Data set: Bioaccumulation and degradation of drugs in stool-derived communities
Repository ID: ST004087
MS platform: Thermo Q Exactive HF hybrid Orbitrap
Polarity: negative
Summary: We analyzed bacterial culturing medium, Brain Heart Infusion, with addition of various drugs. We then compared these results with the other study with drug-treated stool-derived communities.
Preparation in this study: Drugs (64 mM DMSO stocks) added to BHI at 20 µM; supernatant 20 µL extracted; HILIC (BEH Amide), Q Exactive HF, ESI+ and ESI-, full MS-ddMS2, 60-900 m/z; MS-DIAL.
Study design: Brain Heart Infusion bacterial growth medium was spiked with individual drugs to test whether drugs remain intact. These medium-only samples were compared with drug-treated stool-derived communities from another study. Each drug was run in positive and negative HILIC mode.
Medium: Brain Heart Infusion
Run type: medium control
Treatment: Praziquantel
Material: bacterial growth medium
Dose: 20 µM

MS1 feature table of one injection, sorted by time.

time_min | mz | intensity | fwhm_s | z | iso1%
2.86 | 559.199 | 5.2e5 | 2 | - | -
2.86 | 701.274 | 4.3e5 | 2 | - | -
2.86 | 235.076 | 4.1e5 | 2 | - | -
2.86 | 601.212 | 3.6e5 | 2 | - | -
2.86 | 385.173 | 3.4e5 | 2 | - | -
2.86 | 513.123 | 2.7e5 | 2 | - | -
2.86 | 674.263 | 2.7e5 | 2 | - | -
2.86 | 423.153 | 2.1e5 | 2 | - | -
2.86 | 499.180 | 2.0e5 | 2 | - | -
2.86 | 504.232 | 1.9e5 | 2 | - | -
2.86 | 367.136 | 1.7e5 | 2 | - | -
2.86 | 500.284 | 1.5e5 | 2 | - | -
2.87 | 341.109 | 1.4e6 | 2 | 1 | 11
2.87 | 589.210 | 1.2e6 | 2 | 1 | 25
2.87 | 545.184 | 1.1e6 | 2 | 1 | 19
2.87 | 431.104 | 9.8e5 | 2 | 1 | 16
2.87 | 377.086 | 9.5e5 | 2 | 1 | 17
2.87 | 729.232 | 9.0e5 | 2 | - | -
2.87 | 547.227 | 9.0e5 | 3 | 2 | 63
2.87 | 228.064 | 7.0e5 | 3 | - | -
2.87 | 459.045 | 5.8e5 | 2 | - | -
2.87 | 250.093 | 5.1e5 | 5 | - | -
2.87 | 96.778 | 4.6e5 | 2 | - | -
2.87 | 473.163 | 4.0e5 | 2 | - | -
2.87 | 415.231 | 3.8e5 | 3 | - | -
2.87 | 96.780 | 3.7e5 | 2 | - | -
2.87 | 173.926 | 3.4e5 | 3 | - | -
2.87 | 600.299 | 3.3e5 | 1 | - | -
2.87 | 533.136 | 2.8e5 | 2 | - | -
2.87 | 537.168 | 2.8e5 | 2 | - | -
2.87 | 401.168 | 2.7e5 | 3 | - | -
2.87 | 166.062 | 2.5e5 | 2 | - | -
2.87 | 358.173 | 2.3e5 | 2 | - | -
2.87 | 618.236 | 2.0e5 | 2 | - | -
2.87 | 122.072 | 2.0e5 | 2 | - | -
2.87 | 475.131 | 1.8e5 | 2 | - | -
2.87 | 159.077 | 1.4e5 | 2 | - | -
2.87 | 319.134 | 1.3e5 | 3 | - | -
2.88 | 558.216 | 9.8e5 | 2 | - | -
2.88 | 354.179 | 7.0e5 | 3 | - | -
2.88 | 722.302 | 5.1e5 | 3 | 1 | 44
2.88 | 598.285 | 4.9e5 | 2 | - | -
2.88 | 373.192 | 4.5e5 | 2 | - | -
2.88 | 419.179 | 3.8e5 | 3 | - | -
2.88 | 414.200 | 3.4e5 | 3 | - | -
2.88 | 167.997 | 3.3e5 | 2 | - | -
2.88 | 592.210 | 2.2e5 | 2 | - | -
2.88 | 311.038 | 2.2e5 | 2 | - | -
2.88 | 373.221 | 2.2e5 | 3 | - | -
2.88 | 320.146 | 1.9e5 | 2 | - | -
2.88 | 375.152 | 1.9e5 | 3 | - | -
2.88 | 557.258 | 1.8e5 | 2 | - | -
2.88 | 168.042 | 1.7e5 | 3 | - | -
2.88 | 416.252 | 1.6e5 | 3 | - | -
2.88 | 304.145 | 1.5e5 | 2 | - | -
2.88 | 196.072 | 1.5e5 | 2 | - | -
2.88 | 433.194 | 8.3e5 | 2 | - | -
2.88 | 304.115 | 6.1e5 | 2 | - | -
2.88 | 276.139 | 3.8e5 | 2 | - | -
2.88 | 559.238 | 2.8e5 | 5 | - | -
2.88 | 587.269 | 2.6e5 | 4 | - | -
2.88 | 447.174 | 2.5e5 | 5 | - | -
2.88 | 396.189 | 2.0e5 | 3 | - | -
2.88 | 395.131 | 1.6e5 | 3 | - | -
2.89 | 346.126 | 1.6e6 | 2 | 1 | 11
2.89 | 323.029 | 7.9e5 | 2 | - | -
2.89 | 473.091 | 6.1e5 | 2 | - | -
2.89 | 178.072 | 4.8e5 | 2 | - | -
2.89 | 544.226 | 4.0e5 | 3 | - | -
2.89 | 460.205 | 3.8e5 | 7 | - | -
2.89 | 329.147 | 3.8e5 | 2 | - | -
2.89 | 348.141 | 2.8e5 | 2 | - | -
2.89 | 422.178 | 1.8e5 | 2 | - | -
2.89 | 487.216 | 1.6e5 | 3 | - | -
2.90 | 272.173 | 1.4e6 | 3 | 1 | 14
2.90 | 246.109 | 7.1e5 | 2 | - | -
2.90 | 253.131 | 6.4e5 | 2 | - | -
2.90 | 677.339 | 4.4e5 | 2 | 1 | 35
2.90 | 185.056 | 4.1e5 | 3 | - | -
2.90 | 206.067 | 3.8e5 | 3 | - | -
2.90 | 191.036 | 3.4e5 | 2 | - | -
2.90 | 405.071 | 3.0e5 | 2 | - | -
2.90 | 343.162 | 2.7e5 | 2 | - | -
2.90 | 166.965 | 2.5e5 | 3 | - | -
2.90 | 329.194 | 2.3e5 | 2 | - | -
2.90 | 420.236 | 2.0e5 | 2 | - | -
2.90 | 453.210 | 1.7e5 | 3 | - | -
2.90 | 218.067 | 1.6e5 | 5 | - | -
2.90 | 400.231 | 1.6e5 | 3 | - | -
2.90 | 161.056 | 1.1e6 | 2 | - | -
2.90 | 115.003 | 9.1e5 | 2 | - | -
2.90 | 114.019 | 5.9e5 | 2 | - | -
2.90 | 133.027 | 4.3e5 | 2 | - | -
2.90 | 415.124 | 3.8e5 | 2 | - | -
2.90 | 371.158 | 3.4e5 | 3 | - | -
2.90 | 88.987 | 3.1e5 | 5 | - | -
2.90 | 198.991 | 2.3e5 | 2 | - | -
2.90 | 236.023 | 2.1e5 | 3 | - | -
2.90 | 543.243 | 2.0e5 | 2 | - | -
2.90 | 229.012 | 1.5e5 | 3 | - | -
2.91 | 257.126 | 4.5e5 | 4 | - | -
2.91 | 373.065 | 3.8e5 | 2 | - | -
2.91 | 204.014 | 2.8e5 | 2 | - | -
2.91 | 197.895 | 2.5e5 | 2 | - | -
2.91 | 178.884 | 2.1e5 | 2 | - | -
2.91 | 259.034 | 1.5e5 | 2 | - | -
2.91 | 485.202 | 1.4e5 | 2 | - | -
2.92 | 483.294 | 8.4e5 | 3 | 1 | 26
2.92 | 342.143 | 7.1e5 | 2 | - | -
2.92 | 294.928 | 5.1e5 | 2 | - | -
2.92 | 443.632 | 4.6e5 | 2 | 2 | 43
2.92 | 420.022 | 4.6e5 | 2 | - | -
2.92 | 158.925 | 4.4e5 | 2 | - | -
2.92 | 308.162 | 4.1e5 | 3 | - | -
2.92 | 257.114 | 4.0e5 | 2 | - | -
2.92 | 581.272 | 3.9e5 | 2 | - | -
2.92 | 264.147 | 3.8e5 | 2 | - | -
2.92 | 178.940 | 3.2e5 | 2 | - | -
2.92 | 412.883 | 2.6e5 | 2 | - | -
2.92 | 277.033 | 2.0e5 | 2 | - | -
2.92 | 232.932 | 1.9e5 | 2 | - | -
2.92 | 443.191 | 1.8e5 | 2 | - | -
2.92 | 97.238 | 1.7e5 | 3 | - | -
2.92 | 322.045 | 1.2e6 | 2 | - | -
2.92 | 303.131 | 8.5e5 | 3 | - | -
2.92 | 202.083 | 8.0e5 | 2 | - | -
2.92 | 164.956 | 4.5e5 | 3 | - | -
2.92 | 331.055 | 3.9e5 | 2 | - | -
2.92 | 216.928 | 3.7e5 | 2 | - | -
2.92 | 210.962 | 3.6e5 | 2 | - | -
2.92 | 301.188 | 3.5e5 | 5 | - | -
2.92 | 401.108 | 3.5e5 | 2 | - | -
2.92 | 358.066 | 3.1e5 | 2 | - | -
2.92 | 412.113 | 2.7e5 | 3 | - | -
2.92 | 272.089 | 2.6e5 | 2 | - | -
2.92 | 238.003 | 2.0e5 | 2 | - | -
2.92 | 152.002 | 2.0e5 | 2 | - | -
2.92 | 406.076 | 1.9e5 | 2 | - | -
2.92 | 314.906 | 1.8e5 | 2 | - | -
2.92 | 364.066 | 1.7e5 | 2 | - | -
2.92 | 401.215 | 1.5e5 | 8 | - | -
2.93 | 460.028 | 6.0e5 | 2 | - | -
2.93 | 199.001 | 3.7e5 | 2 | - | -
2.93 | 121.029 | 3.1e5 | 16 | - | -
2.93 | 372.081 | 2.9e5 | 2 | - | -
2.93 | 330.071 | 2.2e5 | 3 | - | -
2.94 | 369.058 | 8.9e5 | 1 | - | -
2.94 | 383.059 | 8.9e5 | 1 | - | -
2.94 | 300.049 | 5.6e5 | 2 | - | -
2.94 | 433.158 | 4.4e5 | 3 | - | -
2.94 | 332.110 | 1.7e5 | 5 | - | -
2.94 | 274.105 | 1.2e6 | 3 | 1 | 13
2.94 | 268.055 | 6.4e5 | 2 | - | -
2.94 | 444.247 | 5.4e5 | 3 | - | -
2.94 | 362.121 | 5.3e5 | 3 | - | -
2.94 | 543.170 | 4.7e5 | 2 | - | -
2.94 | 673.270 | 4.5e5 | 3 | 1 | 45
2.94 | 262.105 | 2.9e5 | 3 | - | -
2.94 | 404.131 | 2.8e5 | 2 | - | -
2.94 | 251.115 | 2.7e5 | 3 | - | -
2.94 | 248.078 | 2.5e5 | 2 | - | -
2.94 | 297.083 | 2.2e5 | 3 | - | -
2.94 | 114.055 | 1.5e5 | 10 | - | -
2.95 | 469.278 | 1.5e6 | 3 | 1 | 29
2.95 | 188.067 | 1.5e6 | 2 | - | -
2.95 | 393.222 | 1.5e6 | 2 | - | -
2.95 | 445.193 | 1.4e6 | 2 | 1 | 13
2.95 | 308.099 | 1.3e6 | 3 | 1 | 17
2.95 | 174.101 | 1.3e6 | 2 | 1 | 9
2.95 | 246.073 | 1.3e6 | 2 | - | -
2.95 | 266.088 | 1.2e6 | 3 | 1 | 10
2.95 | 259.105 | 1.1e6 | 2 | - | -
2.95 | 619.306 | 9.8e5 | 2 | - | -
2.95 | 567.334 | 9.3e5 | 1 | - | -
2.95 | 156.077 | 7.9e5 | 2 | - | -
2.95 | 155.059 | 7.5e5 | 3 | - | -
2.95 | 180.148 | 7.4e5 | 3 | - | -
2.95 | 195.051 | 7.2e5 | 3 | - | -
2.95 | 190.072 | 5.8e5 | 4 | - | -
2.95 | 420.174 | 4.5e5 | 2 | - | -
2.95 | 293.099 | 4.2e5 | 2 | - | -
2.95 | 93.045 | 3.9e5 | 3 | - | -
2.95 | 110.072 | 3.7e5 | 2 | - | -
2.95 | 379.136 | 3.1e5 | 2 | - | -
2.95 | 351.141 | 2.9e5 | 2 | - | -
2.95 | 673.317 | 2.7e5 | 2 | - | -
2.95 | 137.035 | 2.6e5 | 3 | - | -
2.95 | 307.115 | 2.4e5 | 3 | - | -
2.95 | 293.049 | 1.4e5 | 6 | - | -
2.95 | 439.195 | 1.3e5 | 2 | - | -
2.96 | 179.056 | 1.5e6 | 3 | 1 | 6
2.96 | 242.151 | 1.0e6 | 2 | - | -
2.96 | 345.214 | 9.7e5 | 2 | 1 | 17
2.96 | 292.115 | 9.0e5 | 2 | - | -
2.96 | 239.115 | 6.9e5 | 2 | - | -
2.96 | 280.104 | 6.3e5 | 3 | - | -
2.96 | 472.205 | 6.2e5 | 2 | - | -
2.96 | 289.116 | 5.5e5 | 2 | - | -
2.96 | 236.078 | 5.0e5 | 3 | - | -
2.96 | 100.933 | 5.0e5 | 10 | - | -
2.96 | 376.102 | 4.7e5 | 2 | - | -
2.96 | 505.179 | 4.1e5 | 3 | - | -
2.96 | 61.987 | 3.6e5 | 3 | - | -
2.96 | 430.231 | 3.4e5 | 3 | - | -
2.96 | 317.110 | 3.3e5 | 4 | - | -
2.96 | 367.136 | 3.1e5 | 2 | - | -
2.96 | 455.262 | 2.7e5 | 2 | - | -
2.96 | 402.236 | 2.3e5 | 3 | - | -
2.96 | 420.235 | 2.2e5 | 2 | - | -
2.96 | 429.247 | 2.1e5 | 2 | - | -
2.96 | 473.273 | 1.9e5 | 2 | - | -
2.96 | 313.188 | 1.9e5 | 2 | - | -
2.96 | 501.268 | 1.8e5 | 3 | - | -
2.96 | 386.241 | 1.6e5 | 5 | - | -
2.96 | 498.232 | 1.5e5 | 2 | - | -
2.96 | 113.024 | 1.3e5 | 6 | - | -
2.96 | 112.987 | 1.3e5 | 2 | - | -
2.97 | 373.209 | 1.3e6 | 3 | 1 | 21
2.97 | 243.062 | 1.2e6 | 2 | 1 | 10
2.97 | 211.083 | 1.2e6 | 2 | 1 | 11
2.97 | 215.067 | 1.1e6 | 2 | 1 | 10
2.97 | 171.041 | 9.7e5 | 2 | - | -
2.97 | 287.173 | 9.3e5 | 2 | - | -
2.97 | 388.147 | 8.5e5 | 2 | - | -
2.97 | 68.995 | 7.3e5 | 13 | - | -
2.97 | 290.100 | 7.0e5 | 3 | - | -
2.97 | 162.040 | 5.5e5 | 3 | - | -
2.97 | 325.162 | 5.5e5 | 2 | - | -
2.97 | 189.051 | 5.3e5 | 3 | - | -
2.97 | 361.137 | 5.2e5 | 3 | - | -
2.97 | 359.194 | 4.9e5 | 3 | - | -
2.97 | 358.210 | 4.5e5 | 2 | - | -
2.97 | 153.148 | 4.5e5 | 2 | - | -
2.97 | 460.242 | 4.2e5 | 3 | - | -
2.97 | 387.153 | 3.9e5 | 3 | - | -
2.97 | 331.126 | 3.9e5 | 3 | - | -
2.97 | 372.225 | 3.6e5 | 2 | - | -
2.97 | 305.018 | 3.4e5 | 2 | - | -
2.97 | 340.163 | 3.4e5 | 2 | - | -
2.97 | 382.173 | 3.3e5 | 2 | - | -
2.97 | 391.147 | 3.1e5 | 3 | - | -
2.97 | 388.220 | 3.0e5 | 2 | - | -
2.97 | 276.084 | 3.0e5 | 2 | - | -
2.97 | 531.279 | 2.6e5 | 3 | - | -
2.97 | 165.040 | 2.5e5 | 4 | - | -
2.97 | 326.147 | 2.4e5 | 3 | - | -
2.97 | 296.136 | 2.3e5 | 2 | - | -
2.97 | 474.257 | 2.3e5 | 3 | - | -
2.97 | 248.089 | 2.2e5 | 2 | - | -
2.97 | 105.018 | 2.2e5 | 3 | - | -
2.97 | 432.247 | 2.1e5 | 2 | - | -
2.97 | 113.035 | 2.0e5 | 3 | - | -
2.97 | 459.257 | 1.9e5 | 2 | - | -
2.97 | 367.173 | 1.7e5 | 2 | - | -
2.97 | 135.029 | 1.7e5 | 3 | - | -
2.97 | 416.215 | 1.6e5 | 3 | - | -
2.97 | 108.056 | 1.6e5 | 3 | - | -
2.97 | 94.994 | 1.5e5 | 2 | - | -
2.97 | 425.179 | 1.4e5 | 2 | - | -
2.97 | 260.089 | 1.5e6 | 5 | 1 | 11
2.97 | 116.928 | 8.2e5 | 11 | - | -
2.97 | 406.220 | 6.6e5 | 3 | - | -
2.97 | 460.224 | 6.2e5 | 2 | - | -
2.97 | 337.125 | 5.9e5 | 3 | - | -
2.97 | 115.920 | 5.3e5 | 10 | - | -
2.97 | 492.294 | 4.9e5 | 2 | - | -
2.97 | 423.163 | 4.8e5 | 3 | - | -
2.97 | 320.110 | 4.7e5 | 3 | - | -
2.97 | 317.183 | 3.2e5 | 3 | - | -
2.97 | 245.089 | 3.0e5 | 2 | - | -
2.97 | 318.095 | 2.6e5 | 2 | - | -
2.97 | 444.173 | 2.6e5 | 2 | - | -
2.97 | 395.131 | 2.2e5 | 3 | - | -
2.97 | 357.104 | 2.2e5 | 2 | - | -
2.97 | 814.794 | 2.2e5 | 2 | - | -
2.97 | 390.116 | 2.0e5 | 2 | - | -
2.97 | 378.152 | 2.0e5 | 2 | - | -
2.97 | 485.200 | 2.0e5 | 2 | - | -
2.97 | 318.167 | 1.8e5 | 2 | - | -
2.97 | 445.243 | 1.7e5 | 2 | - | -
2.97 | 479.200 | 1.5e5 | 3 | - | -
2.97 | 394.147 | 1.4e5 | 3 | - | -
2.98 | 497.102 | 5.3e5 | 2 | 1 | 26
2.98 | 365.120 | 2.9e5 | 2 | - | -
2.98 | 316.115 | 2.8e5 | 3 | - | -
2.98 | 660.809 | 2.5e5 | 4 | - | -
2.98 | 403.147 | 1.7e5 | 2 | - | -
2.98 | 418.158 | 1.6e5 | 3 | - | -
2.98 | 419.143 | 1.4e5 | 2 | - | -
2.98 | 518.173 | 1.3e5 | 1 | - | -
2.99 | 294.083 | 1.2e6 | 3 | 1 | 10
2.99 | 282.121 | 1.1e6 | 3 | 1 | 10
2.99 | 491.163 | 1.1e6 | 3 | 1 | 21
2.99 | 348.105 | 7.9e5 | 3 | 1 | 11
2.99 | 229.047 | 4.3e5 | 2 | - | -
2.99 | 519.158 | 4.2e5 | 2 | - | -
2.99 | 462.185 | 2.8e5 | 3 | - | -
2.99 | 242.078 | 2.4e5 | 3 | - | -
2.99 | 312.132 | 1.7e5 | 3 | - | -
2.99 | 520.750 | 1.6e5 | 2 | 2 | 67
2.99 | 306.094 | 1.4e5 | 2 | - | -
2.99 | 449.153 | 1.3e5 | 2 | - | -
2.99 | 245.126 | 8.5e5 | 3 | 1 | 9
2.99 | 274.152 | 6.8e5 | 2 | 1 | 15
2.99 | 532.238 | 3.4e5 | 2 | - | -
2.99 | 540.172 | 1.7e5 | 2 | - | -
2.99 | 681.178 | 1.7e5 | 2 | - | -
3.00 | 201.051 | 5.1e5 | 3 | - | -
3.00 | 317.147 | 4.5e5 | 3 | 1 | 13
3.00 | 345.178 | 4.2e5 | 3 | - | -
3.00 | 374.132 | 3.9e5 | 3 | - | -
3.00 | 224.067 | 3.8e5 | 2 | - | -
3.00 | 404.143 | 3.2e5 | 2 | - | -
3.00 | 217.119 | 3.1e5 | 6 | - | -
3.00 | 490.179 | 2.2e5 | 3 | - | -
3.00 | 661.310 | 2.0e5 | 3 | - | -
3.00 | 336.042 | 1.8e5 | 2 | - | -
3.00 | 414.284 | 1.7e5 | 3 | - | -
3.00 | 704.238 | 1.6e5 | 2 | - | -
3.00 | 487.252 | 1.4e5 | 4 | - | -
3.00 | 191.035 | 1.4e5 | 6 | - | -
3.00 | 576.782 | 1.3e5 | 1 | 2 | 53
3.00 | 373.184 | 1.3e5 | 3 | - | -
3.01 | 116.071 | 1.1e6 | 3 | - | -
3.01 | 230.126 | 7.1e5 | 2 | 1 | 8
3.01 | 521.739 | 3.1e5 | 3 | 2 | 52
3.01 | 304.526 | 2.5e5 | 2 | - | -
3.01 | 610.060 | 1.7e5 | 2 | - | -
3.01 | 386.278 | 1.6e5 | 5 | - | -
3.01 | 224.023 | 1.6e5 | 3 | - | -
3.02 | 302.147 | 7.2e5 | 2 | 1 | 11
3.02 | 335.157 | 7.1e5 | 3 | 1 | 13
3.02 | 269.089 | 6.3e5 | 3 | 1 | 10
3.02 | 268.105 | 3.7e5 | 3 | - | -
3.02 | 303.168 | 3.1e5 | 3 | - | -
3.02 | 652.344 | 2.9e5 | 2 | 1 | 26
3.02 | 161.093 | 2.5e5 | 3 | - | -
3.02 | 361.045 | 2.1e5 | 2 | - | -
3.02 | 359.169 | 1.8e5 | 3 | - | -
3.02 | 228.063 | 1.6e5 | 2 | - | -
3.02 | 340.126 | 1.3e5 | 3 | - | -
3.02 | 260.137 | 6.0e5 | 2 | - | -
3.02 | 324.529 | 5.9e5 | 2 | 2 | 20
3.02 | 273.157 | 4.8e5 | 3 | 1 | 14
3.02 | 203.103 | 4.0e5 | 3 | 1 | 11
3.02 | 513.124 | 2.0e5 | 2 | - | -
3.02 | 620.217 | 1.8e5 | 2 | - | -
3.02 | 487.211 | 1.3e5 | 3 | 2 | 59
3.03 | 301.163 | 6.9e5 | 2 | 1 | 10
3.03 | 190.968 | 5.4e5 | 2 | - | -
3.03 | 395.241 | 4.6e5 | 3 | 1 | 17
3.03 | 589.280 | 3.0e5 | 3 | 2 | 65
3.03 | 569.684 | 1.7e5 | 3 | 2 | 40
3.03 | 616.295 | 1.6e5 | 2 | - | -
3.03 | 477.148 | 1.6e5 | 3 | - | -
3.03 | 405.127 | 1.4e5 | 5 | - | -
3.03 | 333.178 | 1.4e5 | 3 | - | -
3.03 | 370.137 | 1.3e5 | 3 | - | -
3.04 | 259.141 | 8.2e5 | 3 | 1 | 10
3.04 | 333.060 | 7.3e5 | 2 | 1 | 12
3.04 | 288.132 | 4.8e5 | 3 | - | -
3.04 | 287.148 | 3.0e5 | 2 | - | -
3.04 | 184.001 | 2.5e5 | 3 | - | -
3.04 | 319.037 | 1.6e5 | 2 | - | -
3.04 | 705.223 | 1.6e5 | 2 | - | -
3.04 | 402.200 | 8.5e5 | 2 | 1 | 18
3.04 | 515.320 | 4.6e5 | 3 | 1 | 25
3.04 | 361.173 | 3.5e5 | 3 | 1 | 15
3.04 | 360.189 | 2.2e5 | 3 | - | -
3.04 | 854.778 | 1.6e5 | 3 | 2 | 71
3.04 | 352.108 | 1.6e5 | 3 | - | -
3.04 | 354.061 | 1.3e5 | 2 | - | -
3.05 | 307.151 | 1.5e6 | 4 | 1 | 13
3.05 | 621.202 | 6.2e5 | 2 | 1 | 34
3.05 | 549.181 | 6.0e5 | 2 | 1 | 23
3.05 | 578.689 | 5.0e5 | 3 | 2 | 50
3.05 | 389.168 | 3.0e5 | 2 | - | -
3.05 | 564.180 | 2.7e5 | 2 | - | -
3.05 | 606.076 | 2.3e5 | 2 | - | -
3.05 | 492.159 | 1.9e5 | 2 | - | -
3.05 | 304.034 | 1.6e5 | 2 | - | -
3.06 | 347.157 | 5.9e5 | 2 | 1 | 15
3.06 | 324.037 | 3.6e5 | 2 | - | -
3.06 | 191.071 | 3.0e5 | 2 | - | -
3.06 | 388.184 | 2.7e5 | 3 | - | -
3.06 | 375.152 | 2.2e5 | 3 | - | -
3.06 | 338.067 | 2.1e5 | 2 | - | -
3.06 | 458.078 | 1.4e5 | 2 | 2 | 38
3.07 | 113.936 | 7.7e5 | 2 | - | -
3.07 | 344.040 | 3.0e5 | 2 | 2 | 22
3.07 | 79.956 | 1.7e5 | 2 | - | -
3.07 | 195.859 | 1.7e5 | 2 | - | -
3.08 | 196.923 | 1.3e6 | 2 | - | -
3.08 | 210.904 | 1.2e6 | 2 | - | -
3.08 | 97.959 | 4.0e5 | 2 | - | -
3.08 | 288.987 | 3.9e5 | 2 | - | -
3.08 | 164.934 | 1.5e5 | 2 | - | -
3.09 | 116.071 | 1.3e6 | 20 | - | -
3.09 | 111.008 | 1.2e6 | 2 | - | -
3.09 | 158.978 | 1.0e6 | 3 | 1 | 13
